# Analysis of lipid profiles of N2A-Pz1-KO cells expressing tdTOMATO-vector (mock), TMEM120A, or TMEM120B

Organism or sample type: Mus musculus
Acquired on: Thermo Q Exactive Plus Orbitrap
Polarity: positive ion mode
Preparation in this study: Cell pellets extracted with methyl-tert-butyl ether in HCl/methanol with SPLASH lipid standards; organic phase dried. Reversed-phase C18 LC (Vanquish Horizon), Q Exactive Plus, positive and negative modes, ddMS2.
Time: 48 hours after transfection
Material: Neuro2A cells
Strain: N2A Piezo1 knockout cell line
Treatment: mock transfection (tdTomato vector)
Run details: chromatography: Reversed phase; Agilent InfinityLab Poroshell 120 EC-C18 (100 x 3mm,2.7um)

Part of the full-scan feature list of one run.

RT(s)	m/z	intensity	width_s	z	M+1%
523	444.3312	1.0e5	18	-	-
523	498.3985	7.8e4	12	-	-
524	446.3640	1.7e5	10	1	31
524	400.3048	8.0e4	15	-	-
525	498.2814	3.9e5	11	1	26
525	363.2883	2.0e5	12	-	-
525	356.2458	1.2e5	11	-	-
525	350.2892	9.0e4	23	-	-
526	372.3463	4.4e5	13	1	27
526	356.3514	2.8e5	19	1	28
526	656.3178	1.6e5	11	1	29
526	645.2996	9.3e4	17	-	-
526	520.3192	7.6e4	16	-	-
526	776.5710	2.3e5	10	1	42
527	548.2972	3.3e5	19	1	33
527	672.3410	1.5e5	8	1	45
527	655.3144	4.5e5	12	-	-
527	468.3884	2.5e5	13	-	-
527	356.2787	1.6e5	14	-	-
527	342.3359	7.5e4	12	-	-
528	522.2581	3.5e5	17	1	27
528	426.3567	8.6e4	16	-	-
528	404.3634	7.1e4	10	-	-
529	360.3616	3.8e5	11	1	28
529	498.2580	1.1e5	20	-	-
529	467.2760	1.0e5	10	1	34
529	485.2864	2.5e5	11	-	-
529	552.2922	1.1e5	31	1	34
529	518.3113	9.1e4	18	-	-
529	454.3727	8.2e4	14	-	-
530	732.5450	3.8e5	9	1	37
530	370.3306	8.7e4	18	-	-
530	382.3307	8.6e4	14	-	-
530	664.4285	8.4e4	8	1	26
531	605.3072	2.3e5	18	1	32
531	340.2840	1.3e5	15	-	-
531	375.2369	8.7e4	12	-	-
531	558.4017	7.2e4	9	2	43
531	317.2079	3.0e5	15	-	-
531	622.3032	1.3e5	12	1	22
531	400.2720	1.3e5	9	-	-
531	620.4025	9.0e4	10	1	28
532	528.3284	8.2e4	17	-	-
532	339.1949	9.3e4	12	-	-
533	616.3442	2.0e5	12	-	-
533	588.4761	8.0e4	10	-	-
533	424.3623	2.4e5	15	1	25
533	532.3504	2.1e5	10	1	24
533	576.3765	1.3e5	9	-	-
533	320.3152	9.4e4	12	-	-
533	496.4196	8.7e4	10	1	41
534	688.5189	4.9e5	10	1	38
534	547.2827	7.2e4	17	-	-
535	369.1242	6.4e5	12	1	24
535	488.3244	2.6e5	11	1	24
535	444.2982	2.0e5	11	1	26
535	570.3753	2.0e5	10	-	-
535	329.2103	1.9e5	14	1	25
535	386.1506	1.1e5	12	1	37
535	408.3675	7.8e4	13	-	-
535	480.2711	7.2e4	13	-	-
536	329.1587	2.8e5	13	1	23
536	496.2400	1.7e5	20	-	-
536	364.3411	1.2e5	9	-	-
536	425.2136	4.8e5	12	1	26
536	358.2403	1.7e5	16	-	-
536	471.2480	1.1e5	11	-	-
536	410.3467	9.2e4	11	-	-
536	312.3252	8.6e4	17	-	-
537	644.4930	6.4e5	11	1	36
537	448.2899	2.2e5	13	1	28
537	556.2870	2.2e5	10	1	28
537	457.2320	1.1e5	12	-	-
537	492.3627	9.4e4	6	-	-
537	454.3281	2.8e5	13	1	27
538	518.3460	8.1e4	19	-	-
538	692.4928	7.8e4	15	-	-
538	476.3209	1.3e5	12	1	32
538	559.3230	1.0e5	8	-	-
538	411.2497	7.7e4	13	-	-
539	405.2377	8.0e4	12	-	-
540	511.3021	7.0e5	13	1	28
540	505.3554	2.2e5	12	-	-
540	420.2583	1.0e5	15	-	-
540	470.3497	8.8e4	10	-	-
540	503.3760	2.4e5	12	-	-
540	528.3649	1.3e5	11	1	37
540	533.2838	1.3e5	17	-	-
541	504.3051	2.8e5	8	-	-
541	493.2916	2.6e5	11	-	-
541	484.3293	7.9e4	9	-	-
541	346.3308	4.5e5	16	1	21
542	365.3042	1.9e5	12	1	28
542	642.3600	8.2e4	13	-	-
542	428.2765	7.7e4	17	-	-
543	574.3129	2.4e5	16	-	-
543	366.3206	1.3e5	13	-	-
543	484.3023	8.4e4	7	-	-
543	459.3499	2.1e5	11	-	-
543	380.3362	1.8e5	16	-	-
543	622.4066	1.5e5	12	1	32
543	393.2391	1.5e5	17	-	-
543	505.3084	8.8e4	10	-	-
543	313.1539	8.8e4	14	-	-
543	365.2275	8.3e4	9	-	-
544	878.6390	1.4e5	8	1	41
544	648.4666	1.0e5	14	-	-
544	327.2512	8.6e4	7	-	-
544	337.2729	2.8e5	13	-	-
544	472.3797	1.5e5	12	-	-
544	353.2653	1.5e5	11	-	-
544	575.3162	9.4e4	15	-	-
545	398.3620	1.5e5	16	1	34
545	540.2477	1.1e5	7	-	-
545	331.2835	9.7e4	9	-	-
545	361.2728	3.3e5	13	1	27
546	416.3725	2.4e5	13	1	23
546	396.3465	7.5e4	13	-	-
546	547.2594	7.4e4	20	-	-
546	322.2944	2.3e5	15	-	-
546	313.2729	2.1e5	60	-	-
547	566.3206	6.3e5	13	1	31
547	458.3467	6.0e5	13	-	-
547	386.3983	5.9e5	12	1	23
547	332.2787	3.1e5	12	-	-
547	526.4303	2.9e5	20	1	31
547	590.3205	2.5e5	11	1	40
547	374.3257	2.2e5	15	-	-
547	305.2678	1.5e5	15	-	-
547	318.2632	1.4e5	15	-	-
547	385.2727	9.1e4	7	-	-
547	360.3100	8.5e4	16	-	-
547	338.2762	7.7e4	16	-	-
547	323.2185	4.2e5	13	1	22
547	301.2367	3.5e5	12	-	-
547	834.6129	2.3e5	8	1	44
547	570.2556	9.2e4	20	-	-
547	463.3018	8.0e4	10	-	-
548	455.3487	3.3e5	11	1	36
548	336.3100	1.5e5	19	-	-
548	301.2156	1.1e5	15	-	-
548	406.3882	7.6e4	16	-	-
548	625.3335	3.2e5	18	1	32
548	388.3412	1.8e5	11	-	-
548	311.2936	1.4e5	13	-	-
548	604.4407	1.1e5	16	-	-
548	383.3299	1.1e5	11	-	-
548	345.2264	1.0e5	13	-	-
549	482.4042	3.1e5	19	-	-
549	471.2481	1.1e5	12	-	-
549	346.2944	1.1e5	13	-	-
549	333.2821	8.2e4	10	-	-
549	587.4229	7.4e4	6	-	-
549	585.3387	1.8e5	11	-	-
549	415.3240	9.0e4	10	-	-
550	310.2369	2.9e5	12	-	-
550	607.3229	2.7e5	10	1	29
550	314.2681	7.2e4	17	-	-
550	470.2448	3.4e5	13	-	-
550	437.2654	2.5e5	15	-	-
551	790.5869	3.0e5	11	1	48
551	370.2614	1.2e5	11	-	-
551	404.3103	9.0e4	10	2	43
551	419.2755	8.6e4	11	-	-
551	426.3236	8.0e4	12	-	-
551	484.3985	9.5e4	12	-	-
552	342.3723	6.1e5	11	1	25
552	456.2289	3.6e5	11	-	-
552	442.3882	1.5e5	13	-	-
552	565.4099	7.4e4	10	-	-
552	550.3128	1.8e5	19	-	-
552	319.1897	1.6e5	12	1	29
552	522.3354	1.3e5	11	-	-
552	560.4144	1.1e5	15	1	48
552	678.4443	1.0e5	9	-	-
552	463.1300	8.5e4	11	-	-
553	546.2556	2.7e5	21	-	-
553	530.3208	2.4e5	8	1	30
553	376.3413	2.3e5	14	-	-
553	648.4222	1.5e5	13	-	-
553	1027.5766	1.2e5	10	1	64
553	1001.5587	1.2e5	7	1	55
553	438.3205	9.4e4	19	-	-
553	562.3270	7.7e4	6	-	-
554	724.4380	1.5e5	24	1	44
554	530.2870	1.4e5	8	-	-
554	323.2545	1.2e5	16	-	-
554	1025.5585	1.0e5	9	1	61
554	603.4121	7.8e4	11	-	-
554	390.3568	7.0e4	13	-	-
554	746.5607	4.3e5	16	1	43
554	414.3205	3.4e5	13	-	-
554	1003.5768	3.4e5	7	1	55
554	979.5766	2.9e5	9	1	48
554	311.2184	2.5e5	13	-	-
554	480.3438	1.8e5	16	-	-
554	328.3202	1.6e5	14	-	-
554	419.2549	1.2e5	15	-	-
554	955.5767	9.6e4	8	1	57
554	634.4183	9.6e4	9	-	-
